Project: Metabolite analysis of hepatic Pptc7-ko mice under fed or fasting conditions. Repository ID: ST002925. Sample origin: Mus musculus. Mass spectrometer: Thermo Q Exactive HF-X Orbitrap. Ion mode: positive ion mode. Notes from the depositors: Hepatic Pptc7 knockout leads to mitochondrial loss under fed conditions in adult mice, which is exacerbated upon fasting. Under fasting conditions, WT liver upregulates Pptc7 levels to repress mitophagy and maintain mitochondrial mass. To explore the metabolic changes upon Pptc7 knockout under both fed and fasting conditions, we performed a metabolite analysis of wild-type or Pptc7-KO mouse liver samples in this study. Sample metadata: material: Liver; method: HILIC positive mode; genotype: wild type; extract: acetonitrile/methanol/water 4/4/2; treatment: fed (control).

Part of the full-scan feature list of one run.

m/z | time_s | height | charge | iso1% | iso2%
482.293 | 92 | 1.0e6 | - | - | -
613.339 | 92 | 5.3e5 | 1 | 36 | -
150.058 | 92 | 4.2e5 | - | - | -
187.144 | 92 | 3.9e5 | - | - | -
365.178 | 93 | 3.7e5 | - | - | -
167.092 | 93 | 1.3e6 | - | - | -
104.071 | 93 | 1.1e6 | - | - | -
86.060 | 93 | 4.9e5 | - | - | -
192.123 | 94 | 1.1e6 | - | - | -
113.071 | 95 | 9.5e5 | - | - | -
402.263 | 95 | 6.9e5 | 1 | 26 | -
288.253 | 95 | 3.6e6 | - | - | -
680.479 | 95 | 2.5e6 | 1 | 46 | 12
708.510 | 95 | 1.9e6 | 1 | 54 | -
544.267 | 95 | 1.3e6 | 1 | 23 | -
694.494 | 95 | 9.0e5 | 1 | 46 | -
517.330 | 95 | 9.0e5 | - | - | -
174.112 | 95 | 7.2e5 | - | - | -
192.944 | 95 | 7.0e5 | - | - | -
496.303 | 95 | 6.2e5 | 2 | 40 | -
235.913 | 95 | 5.3e5 | - | - | -
233.914 | 95 | 5.2e5 | - | - | -
164.967 | 95 | 5.1e5 | - | - | -
332.315 | 95 | 5.1e5 | - | - | -
562.844 | 95 | 4.6e5 | 2 | 34 | -
224.892 | 95 | 4.4e5 | - | - | -
538.259 | 95 | 4.1e5 | - | - | -
474.290 | 95 | 3.4e5 | 2 | 47 | -
629.244 | 95 | 3.3e5 | - | - | -
148.993 | 96 | 2.8e6 | - | - | -
665.459 | 96 | 2.5e6 | 1 | 17 | -
522.285 | 96 | 2.4e6 | 1 | 32 | -
500.303 | 96 | 9.6e5 | 1 | 31 | -
460.268 | 96 | 8.0e5 | - | - | -
540.329 | 96 | 7.2e5 | 2 | 63 | -
208.918 | 96 | 7.0e5 | - | - | -
738.439 | 96 | 6.1e5 | - | - | -
293.895 | 96 | 5.4e5 | - | - | -
277.921 | 96 | 5.2e5 | - | - | -
607.392 | 96 | 5.2e5 | - | - | -
434.779 | 96 | 4.1e5 | - | - | -
324.845 | 96 | 3.9e5 | - | - | -
518.818 | 96 | 3.4e5 | - | - | -
483.296 | 96 | 3.3e5 | - | - | -
107.967 | 97 | 2.9e6 | - | - | -
139.914 | 97 | 1.7e6 | - | - | -
190.020 | 97 | 4.0e5 | - | - | -
233.970 | 97 | 3.8e5 | - | - | -
378.873 | 97 | 3.2e5 | - | - | -
123.941 | 97 | 1.9e6 | - | - | -
309.869 | 97 | 3.6e5 | - | - | -
261.199 | 98 | 6.2e5 | - | - | -
98.072 | 99 | 1.0e6 | - | - | -
377.233 | 99 | 6.4e5 | - | - | -
532.312 | 99 | 6.1e5 | - | - | -
169.133 | 99 | 4.4e5 | - | - | -
379.710 | 99 | 4.3e5 | - | - | -
716.434 | 99 | 3.3e5 | - | - | -
741.387 | 99 | 1.0e6 | - | - | -
230.139 | 99 | 5.0e5 | - | - | -
344.315 | 99 | 3.4e5 | - | - | -
757.360 | 99 | 3.1e5 | - | - | -
243.182 | 101 | 3.3e6 | 2 | 26 | -
485.358 | 101 | 2.1e6 | 1 | 33 | -
140.082 | 101 | 1.0e6 | - | - | -
285.253 | 101 | 6.9e5 | - | - | -
144.102 | 101 | 3.5e5 | - | - | -
742.389 | 101 | 3.1e5 | - | - | -
222.152 | 102 | 3.9e5 | - | - | -
536.264 | 103 | 1.4e6 | 1 | 31 | -
210.061 | 103 | 5.3e5 | - | - | -
652.410 | 103 | 3.0e6 | 1 | 32 | -
531.309 | 103 | 1.8e6 | - | - | -
291.141 | 103 | 3.8e5 | - | - | -
520.794 | 103 | 3.2e5 | - | - | -
657.365 | 105 | 5.2e5 | 1 | 27 | -
277.125 | 105 | 4.3e5 | - | - | -
256.850 | 105 | 1.1e6 | 3 | 52 | -
245.222 | 105 | 7.8e5 | - | - | -
810.541 | 105 | 3.3e5 | - | - | -
384.771 | 106 | 1.9e6 | 2 | 57 | -
182.084 | 107 | 3.4e6 | - | - | -
120.066 | 107 | 1.5e6 | - | - | -
542.807 | 107 | 3.4e5 | - | - | -
125.090 | 108 | 3.5e5 | - | - | -
202.942 | 108 | 3.4e5 | - | - | -
79.990 | 109 | 2.8e6 | - | - | -
183.068 | 110 | 1.3e6 | - | - | -
262.237 | 110 | 3.5e5 | - | - | -
780.457 | 110 | 3.0e6 | 1 | 40 | -
205.050 | 110 | 9.0e5 | - | - | -
401.723 | 110 | 7.4e5 | 2 | 35 | -
785.413 | 110 | 5.8e5 | - | - | -
561.264 | 110 | 4.2e5 | - | - | -
399.747 | 111 | 9.4e5 | - | - | -
98.072 | 111 | 7.8e5 | - | - | -
90.055 | 113 | 1.5e6 | - | - | -
245.186 | 114 | 4.6e5 | - | - | -
533.325 | 115 | 3.3e6 | - | - | -
399.245 | 115 | 3.0e6 | 1 | 15 | -
462.266 | 115 | 2.1e6 | - | - | -
499.291 | 115 | 8.3e5 | - | - | -
174.149 | 115 | 5.0e5 | - | - | -
390.732 | 115 | 4.8e5 | - | - | -
782.466 | 115 | 3.8e5 | - | - | -
696.436 | 116 | 2.1e6 | 1 | 34 | 10
548.284 | 116 | 5.3e5 | - | - | -
74.061 | 116 | 5.8e5 | - | - | -
498.287 | 117 | 3.1e6 | - | - | -
560.262 | 117 | 1.6e6 | - | - | -
534.329 | 117 | 9.7e5 | - | - | -
796.526 | 117 | 8.2e5 | 1 | 52 | -
444.383 | 117 | 7.1e5 | 1 | 35 | -
463.270 | 117 | 7.1e5 | - | - | -
584.857 | 117 | 5.1e5 | - | - | -
576.236 | 117 | 4.8e5 | - | - | -
98.072 | 118 | 8.3e5 | - | - | -
142.122 | 118 | 7.3e5 | - | - | -
206.066 | 118 | 4.7e5 | - | - | -
212.058 | 119 | 3.8e6 | 1 | 7 | -
270.082 | 119 | 1.2e6 | 1 | 12 | 10
173.067 | 119 | 7.3e5 | - | - | -
234.040 | 119 | 6.8e5 | - | - | -
165.113 | 119 | 5.5e5 | - | - | -
190.126 | 119 | 5.5e5 | - | - | -
152.037 | 119 | 4.5e5 | - | - | -
246.152 | 119 | 4.5e5 | - | - | -
179.118 | 119 | 3.3e5 | - | - | -
74.097 | 119 | 1.2e6 | - | - | -
102.055 | 119 | 8.9e5 | - | - | -
130.050 | 119 | 5.4e5 | - | - | -
809.522 | 120 | 4.8e5 | 1 | 57 | -
136.164 | 120 | 3.7e5 | - | - | -
562.342 | 120 | 8.6e5 | - | - | -
584.355 | 120 | 7.8e5 | - | - | -
800.513 | 120 | 7.5e5 | - | - | -
606.870 | 121 | 4.3e5 | - | - | -
344.315 | 121 | 3.3e5 | - | - | -
137.059 | 122 | 1.4e6 | - | - | -
177.088 | 122 | 9.0e5 | - | - | -
129.066 | 122 | 7.5e5 | - | - | -
235.119 | 122 | 3.2e5 | - | - | -
550.265 | 123 | 1.7e6 | - | - | -
430.367 | 123 | 1.4e6 | 1 | 28 | -
825.487 | 123 | 6.8e5 | - | - | -
564.820 | 123 | 3.2e5 | - | - | -
210.087 | 125 | 5.9e5 | - | - | -
412.745 | 125 | 5.7e5 | 2 | 57 | -
551.269 | 125 | 5.1e5 | - | - | -
166.097 | 125 | 5.0e5 | - | - | -
190.049 | 125 | 3.1e5 | - | - | -
824.484 | 125 | 2.0e6 | - | - | -
356.351 | 125 | 1.7e6 | 1 | 25 | -
346.273 | 125 | 9.0e5 | - | - | -
423.736 | 125 | 8.2e5 | 2 | 48 | -
521.334 | 125 | 6.1e5 | - | - | -
127.087 | 126 | 4.1e5 | - | - | -
71.061 | 127 | 1.1e6 | - | - | -
211.117 | 127 | 6.6e5 | - | - | -
379.248 | 127 | 8.2e5 | 2 | 33 | -
270.123 | 127 | 3.5e5 | - | - | -
242.113 | 127 | 3.4e5 | - | - | -
358.367 | 128 | 8.5e5 | 1 | 25 | -
740.463 | 129 | 9.2e5 | - | - | -
585.375 | 129 | 3.8e5 | - | - | -
132.102 | 129 | 3.1e5 | - | - | -
104.107 | 130 | 1.3e6 | - | - | -
293.190 | 131 | 6.2e5 | 2 | 37 | -
90.092 | 131 | 5.9e5 | - | - | -
213.159 | 131 | 3.2e5 | - | - | -
234.206 | 132 | 3.1e5 | - | - | -
741.466 | 132 | 3.6e5 | - | - | -
222.133 | 132 | 3.3e5 | - | - | -
212.095 | 133 | 1.2e6 | 1 | 11 | -
829.439 | 133 | 5.3e5 | 1 | 44 | -
362.326 | 133 | 5.1e5 | - | - | -
776.511 | 133 | 4.6e5 | 1 | 46 | -
835.602 | 134 | 6.5e5 | 1 | 38 | -
338.341 | 134 | 6.5e5 | - | - | -
723.483 | 134 | 5.4e5 | 1 | 55 | -
139.042 | 134 | 1.3e6 | - | - | -
831.571 | 134 | 3.9e5 | - | - | -
420.237 | 134 | 3.0e5 | - | - | -
139.050 | 135 | 6.1e5 | - | - | -
103.070 | 135 | 3.8e5 | - | - | -
444.383 | 136 | 5.4e5 | - | - | -
268.388 | 137 | 6.9e5 | - | - | -
332.315 | 140 | 7.2e5 | 1 | 28 | -
567.298 | 140 | 3.7e5 | - | - | -
633.337 | 140 | 3.7e5 | - | - | -
104.107 | 141 | 1.3e6 | - | - | -
873.465 | 141 | 6.2e5 | 1 | 48 | -
494.565 | 141 | 5.2e5 | - | - | -
466.534 | 141 | 3.1e5 | - | - | -
399.307 | 141 | 3.1e5 | - | - | -
868.510 | 142 | 9.6e5 | 1 | 41 | 17
554.254 | 142 | 7.7e5 | 1 | 34 | -
702.411 | 142 | 7.0e5 | - | - | -
443.333 | 142 | 3.1e5 | - | - | -
437.193 | 142 | 2.5e6 | 1 | 26 | -
